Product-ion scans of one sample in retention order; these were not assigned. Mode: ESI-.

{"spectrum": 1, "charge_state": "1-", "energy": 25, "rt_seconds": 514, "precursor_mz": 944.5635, "ions": {"77.091": 8,"110.946": 9,"112.985": 100,"168.055": 10,"216.773": 11,"301.238": 19,"363.957": 9,"685.421": 9,"786.636": 9,"909.140": 9}}

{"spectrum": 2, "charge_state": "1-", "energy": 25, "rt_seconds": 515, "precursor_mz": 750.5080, "ions": {"152.994": 11,"227.201": 100,"255.233": 82,"267.233": 45,"301.225": 31,"303.233": 99,"464.272": 13,"689.552": 11,"690.523": 87,"750.518": 51}}

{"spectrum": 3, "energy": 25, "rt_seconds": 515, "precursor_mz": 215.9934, "ions": {"144.009": 2,"215.993": 100}}

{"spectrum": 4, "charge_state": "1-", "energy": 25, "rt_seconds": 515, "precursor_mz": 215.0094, "ions": {"215.009": 100,"215.049": 1,"215.058": 1,"215.128": 1}}

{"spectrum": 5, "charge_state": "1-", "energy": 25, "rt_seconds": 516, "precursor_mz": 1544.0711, "ions": {"140.011": 7,"255.233": 75,"256.236": 17,"283.243": 37,"284.246": 12,"327.233": 100,"328.236": 36,"452.278": 19,"762.508": 88,"763.512": 85}}

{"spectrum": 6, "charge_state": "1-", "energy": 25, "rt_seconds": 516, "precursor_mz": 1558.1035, "ions": {"253.217": 62,"255.233": 54,"301.226": 12,"303.233": 74,"327.232": 9,"480.312": 9,"716.525": 77,"766.541": 100,"776.532": 10,"826.563": 5}}

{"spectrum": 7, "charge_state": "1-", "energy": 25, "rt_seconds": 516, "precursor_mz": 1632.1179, "ions": {"229.420": 5,"255.232": 52,"259.243": 5,"283.244": 18,"303.233": 69,"327.233": 49,"480.310": 21,"766.540": 91,"790.540": 100,"850.564": 4}}

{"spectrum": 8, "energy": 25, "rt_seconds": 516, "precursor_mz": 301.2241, "ions": {"79.999": 69,"131.914": 78,"231.182": 83,"259.981": 76,"268.806": 92,"288.924": 100}}

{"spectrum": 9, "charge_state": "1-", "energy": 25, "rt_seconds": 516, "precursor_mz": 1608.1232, "ions": {"255.233": 38,"256.236": 9,"259.243": 5,"303.233": 100,"304.236": 29,"480.310": 10,"766.540": 72,"767.543": 69}}

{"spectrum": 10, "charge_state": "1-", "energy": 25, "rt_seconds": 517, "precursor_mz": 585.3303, "ions": {"159.084": 100}}

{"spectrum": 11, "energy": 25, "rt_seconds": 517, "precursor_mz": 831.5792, "ions": {"255.233": 52,"256.236": 45,"301.217": 29,"304.236": 73,"305.240": 76,"306.244": 42,"327.231": 41,"328.237": 34,"763.513": 77,"771.555": 100}}

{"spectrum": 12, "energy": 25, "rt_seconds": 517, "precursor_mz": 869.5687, "ions": {"87.008": 36,"88.003": 100,"224.903": 4,"255.232": 4,"296.709": 4,"299.088": 4,"303.233": 11,"766.542": 9}}

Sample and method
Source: Mus musculus
Mass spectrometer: Thermo Q Exactive Plus Orbitrap
Material: liver
Genotype: wild type
Method: negative mode, reversed phase C18
Treatment: 24 h fasting, no NAC
Sample: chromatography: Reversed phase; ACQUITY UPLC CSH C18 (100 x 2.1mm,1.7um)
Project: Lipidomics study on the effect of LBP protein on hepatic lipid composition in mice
